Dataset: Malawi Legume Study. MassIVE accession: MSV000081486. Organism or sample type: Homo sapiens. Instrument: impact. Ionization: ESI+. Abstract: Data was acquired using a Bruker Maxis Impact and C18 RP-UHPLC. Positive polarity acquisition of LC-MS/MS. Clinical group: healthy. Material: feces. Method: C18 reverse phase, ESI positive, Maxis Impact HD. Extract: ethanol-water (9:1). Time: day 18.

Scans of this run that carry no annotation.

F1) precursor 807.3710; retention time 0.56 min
238.1203 → 100; 807.3712 → 94; 127.0865 → 38; 604.3013 → 31; 271.1312 → 30; 399.1918 → 29; 426.1942 → 27; 144.0648 → 23; 172.1092 → 22; 329.1377 → 15

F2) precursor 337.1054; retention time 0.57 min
337.1058 → 100; 139.0587 → 10; 335.1118 → 9; 201.0041 → 6; 163.0583 → 6; 211.0390 → 5; 181.0876 → 5; 255.9876 → 5; 260.1334 → 5; 249.1167 → 5

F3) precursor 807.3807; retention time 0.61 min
238.1199 → 100; 426.2001 → 69; 604.2880 → 62; 333.1797 → 62; 399.1746 → 62; 172.1096 → 48; 789.3696 → 46; 461.2384 → 43; 587.2814 → 38; 604.3268 → 31

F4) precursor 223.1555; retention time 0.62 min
223.1578 → 100; 176.0896 → 9; 176.9940 → 8; 198.9435 → 8; 111.0922 → 7; 199.9990 → 7; 141.9560 → 6; 181.1186 → 6; 134.9351 → 6; 127.0703 → 6

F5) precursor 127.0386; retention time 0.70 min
127.0380 → 100; 84.9591 → 45; 84.0424 → 14; 109.0310 → 12; 102.9687 → 7

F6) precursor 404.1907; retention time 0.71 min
138.0545 → 100; 238.1186 → 41; 186.0748 → 38; 144.0667 → 31; 395.1884 → 27; 127.0847 → 20; 168.0642 → 19; 271.1306 → 14; 116.0712 → 13; 283.1396 → 10

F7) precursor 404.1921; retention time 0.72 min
138.0551 → 100; 168.0639 → 46; 126.0535 → 37; 144.0653 → 35; 395.1861 → 27; 186.0769 → 26; 395.6849 → 25; 238.1191 → 24; 271.1311 → 17; 116.0717 → 16

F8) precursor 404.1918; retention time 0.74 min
138.0560 → 100; 168.0663 → 39; 186.0768 → 35; 144.0648 → 32; 126.0531 → 32; 395.1854 → 30; 395.6883 → 26; 127.0870 → 19; 238.1156 → 19; 172.1093 → 18

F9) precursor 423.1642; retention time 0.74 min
423.1668 → 100; 286.1155 → 22; 414.1595 → 21; 322.1291 → 21; 250.0919 → 11; 142.1220 → 11; 340.9181 → 9; 227.0933 → 9; 144.0615 → 9; 186.0669 → 9

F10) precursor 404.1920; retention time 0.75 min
138.0547 → 100; 144.0650 → 54; 186.0766 → 46; 395.1865 → 42; 168.0668 → 38; 395.6857 → 36; 238.1172 → 34; 126.0557 → 31; 127.0865 → 18; 300.1665 → 15

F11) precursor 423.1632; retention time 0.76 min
423.1607 → 100; 414.1601 → 18; 186.0758 → 12; 191.1628 → 12; 320.9234 → 11; 374.8977 → 11; 220.0828 → 10; 293.0147 → 9; 227.0786 → 9; 130.8771 → 9

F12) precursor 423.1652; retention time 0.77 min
423.1641 → 100; 144.0674 → 9; 414.6575 → 9; 414.1501 → 8; 138.0555 → 8; 167.0133 → 8; 185.0280 → 7; 414.1775 → 7; 261.0887 → 6; 389.1500 → 6
